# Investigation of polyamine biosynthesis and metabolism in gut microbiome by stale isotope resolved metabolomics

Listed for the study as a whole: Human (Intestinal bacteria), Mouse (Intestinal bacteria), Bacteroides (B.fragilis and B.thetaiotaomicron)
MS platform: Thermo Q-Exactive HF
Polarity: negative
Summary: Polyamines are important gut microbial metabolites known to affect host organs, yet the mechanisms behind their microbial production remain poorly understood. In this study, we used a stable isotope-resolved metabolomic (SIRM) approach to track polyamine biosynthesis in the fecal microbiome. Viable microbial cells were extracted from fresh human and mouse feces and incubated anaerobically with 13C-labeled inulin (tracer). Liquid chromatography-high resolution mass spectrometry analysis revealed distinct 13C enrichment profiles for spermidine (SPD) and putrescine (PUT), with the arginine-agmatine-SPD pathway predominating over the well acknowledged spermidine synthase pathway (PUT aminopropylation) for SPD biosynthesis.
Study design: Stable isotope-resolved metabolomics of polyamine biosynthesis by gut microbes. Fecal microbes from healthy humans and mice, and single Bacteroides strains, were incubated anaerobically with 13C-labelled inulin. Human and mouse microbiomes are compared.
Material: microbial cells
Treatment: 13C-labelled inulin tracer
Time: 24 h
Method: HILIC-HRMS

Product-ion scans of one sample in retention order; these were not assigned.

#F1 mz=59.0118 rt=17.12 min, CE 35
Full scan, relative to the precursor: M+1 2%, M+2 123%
57.9737|13,59.0118|1000

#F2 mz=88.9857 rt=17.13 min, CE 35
59.0117|86,60.9911|1000,73.0093|50,73.0272|25,88.9857|638

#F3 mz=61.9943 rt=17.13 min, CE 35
60.9911|1000,61.9863|468

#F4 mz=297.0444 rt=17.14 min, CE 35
92.9988|49,149.0071|984,150.0071|68,223.0251|65,264.9820|566,265.9824|107,281.0134|278,282.0143|62,282.9924|97,297.0446|1000

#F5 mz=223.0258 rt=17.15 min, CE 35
74.9884|23,92.9990|49,149.0071|33,156.9402|11,206.9945|25,223.0258|1000

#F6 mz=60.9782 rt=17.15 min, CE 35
60.9911|1000

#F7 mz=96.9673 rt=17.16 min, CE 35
78.9568|1000,96.9674|205

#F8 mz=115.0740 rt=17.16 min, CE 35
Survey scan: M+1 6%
59.0116|12,71.0116|157,83.0116|219,84.0150|9,115.0741|1000

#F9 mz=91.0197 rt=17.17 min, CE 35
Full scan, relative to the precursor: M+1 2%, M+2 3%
59.9652|60,74.9886|1000,75.9599|48,75.9881|33,91.0198|271

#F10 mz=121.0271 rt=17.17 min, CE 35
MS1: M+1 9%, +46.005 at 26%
93.0323|1000,94.0357|64,121.0271|379

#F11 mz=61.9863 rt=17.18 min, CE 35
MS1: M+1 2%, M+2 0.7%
60.9911|1000,61.9863|506

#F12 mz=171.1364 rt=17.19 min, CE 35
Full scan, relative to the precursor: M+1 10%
78.9566|6,96.9577|6,127.0740|109,171.1365|1000

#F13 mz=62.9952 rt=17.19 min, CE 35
61.9863|1000,62.9953|99

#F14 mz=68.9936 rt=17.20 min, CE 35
54.9879|6,63.0954|6,68.9936|1000

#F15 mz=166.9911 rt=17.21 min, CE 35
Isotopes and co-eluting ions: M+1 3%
68.9936|1000,166.9913|70

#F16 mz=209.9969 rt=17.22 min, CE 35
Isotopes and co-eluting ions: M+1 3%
68.9936|1000,104.9932|707,121.0271|298,138.9845|194,166.0525|795,166.9912|292,170.9859|163,197.0888|154

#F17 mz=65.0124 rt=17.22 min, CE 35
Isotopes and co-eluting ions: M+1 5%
63.9905|14,64.0046|8,65.0124|1000

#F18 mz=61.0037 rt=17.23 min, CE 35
60.9911|1000

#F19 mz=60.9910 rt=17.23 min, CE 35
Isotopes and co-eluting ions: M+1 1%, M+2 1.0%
60.9911|1000

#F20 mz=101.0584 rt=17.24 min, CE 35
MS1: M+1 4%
56.9938|84,60.9911|29,61.9862|32,101.0585|1000

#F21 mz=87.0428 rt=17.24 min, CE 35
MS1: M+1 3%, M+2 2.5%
56.0441|7,87.0429|1000

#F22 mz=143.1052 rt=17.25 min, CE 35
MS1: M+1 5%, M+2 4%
65.9963|7,78.9978|17,80.9145|13,83.0115|8,97.8842|7,99.0424|7,99.9234|47,143.1053|1000

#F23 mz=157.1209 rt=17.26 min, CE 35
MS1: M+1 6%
78.9568|9,90.9690|117,97.0634|10,108.9694|7,157.1209|1000

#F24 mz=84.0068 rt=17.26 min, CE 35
51.6750|878,72.8362|1000

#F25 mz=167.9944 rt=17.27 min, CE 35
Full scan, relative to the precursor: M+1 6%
68.9936|1000,69.9969|31

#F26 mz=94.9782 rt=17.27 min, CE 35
76.9678|430,77.9672|14,94.9783|1000

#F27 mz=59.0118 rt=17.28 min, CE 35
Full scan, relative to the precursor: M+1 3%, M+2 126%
57.9736|7,59.0118|1000

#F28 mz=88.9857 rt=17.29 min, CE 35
59.0117|93,60.9911|1000,71.0114|32,73.0093|55,88.9857|732

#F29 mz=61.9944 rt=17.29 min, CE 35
60.9910|1000,61.9863|391

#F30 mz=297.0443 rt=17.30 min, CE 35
74.9884|38,92.9989|31,149.0071|1000,150.0068|74,223.0260|61,264.9822|568,265.9826|96,281.0132|302,282.0134|45,282.9931|113,297.0445|963

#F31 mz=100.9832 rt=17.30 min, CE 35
56.9938|1000,60.9910|425,61.9862|225

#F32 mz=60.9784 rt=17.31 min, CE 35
60.9911|1000

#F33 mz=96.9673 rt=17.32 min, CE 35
78.9568|1000,96.9673|200

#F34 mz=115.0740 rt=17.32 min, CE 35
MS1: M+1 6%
53.0113|7,59.0118|18,68.9301|8,71.0117|168,83.0116|213,115.0740|1000

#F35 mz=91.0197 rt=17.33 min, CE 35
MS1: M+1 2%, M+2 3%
59.9653|49,74.9886|1000,75.9599|50,75.9882|26,91.0198|255

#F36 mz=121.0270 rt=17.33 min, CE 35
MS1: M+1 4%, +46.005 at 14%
93.0323|1000,94.0356|67,121.0271|408

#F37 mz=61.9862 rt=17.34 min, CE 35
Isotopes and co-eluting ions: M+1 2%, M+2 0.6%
60.9911|1000,61.9863|359

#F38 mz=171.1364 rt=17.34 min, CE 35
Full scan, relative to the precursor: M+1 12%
96.9577|13,99.9233|7,127.0740|91,171.1365|1000

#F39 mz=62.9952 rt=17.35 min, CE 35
61.9863|1000,62.9953|94

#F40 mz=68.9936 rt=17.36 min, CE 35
57.9342|6,68.9936|1000

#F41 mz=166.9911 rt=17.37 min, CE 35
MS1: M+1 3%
68.9936|1000,166.9910|70

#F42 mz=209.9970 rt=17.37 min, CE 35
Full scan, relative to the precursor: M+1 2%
50.9717|86,62.0177|99,68.9934|1000,78.9570|123,104.9933|228,121.0269|535,135.9541|122,142.9901|212,166.0519|864,166.9916|683,170.9850|229

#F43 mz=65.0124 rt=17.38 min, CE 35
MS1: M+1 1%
63.9905|16,64.0046|7,65.0124|1000

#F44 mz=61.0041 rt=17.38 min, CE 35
60.9911|1000

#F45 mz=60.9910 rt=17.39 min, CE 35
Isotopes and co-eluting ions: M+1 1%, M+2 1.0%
60.9911|1000

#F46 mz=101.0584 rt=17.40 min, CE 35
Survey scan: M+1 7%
56.9938|83,60.9910|41,61.9862|28,101.0585|1000

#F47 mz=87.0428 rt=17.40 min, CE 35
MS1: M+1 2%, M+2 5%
50.6280|10,50.6798|13,70.9171|10,87.0429|1000

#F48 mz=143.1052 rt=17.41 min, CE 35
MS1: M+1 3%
59.0119|7,78.9976|19,83.0115|6,99.0427|12,99.0790|7,99.9233|37,143.1053|1000

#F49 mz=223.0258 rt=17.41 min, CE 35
74.9886|31,92.9990|73,149.0072|49,156.9405|15,206.9950|34,223.0259|1000

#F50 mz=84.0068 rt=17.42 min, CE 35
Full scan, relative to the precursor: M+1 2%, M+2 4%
52.4845|699,53.5923|769,55.3641|835,62.5213|794,66.8060|1000,72.6028|917

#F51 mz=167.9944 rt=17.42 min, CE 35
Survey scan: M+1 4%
68.9936|1000,69.9969|31
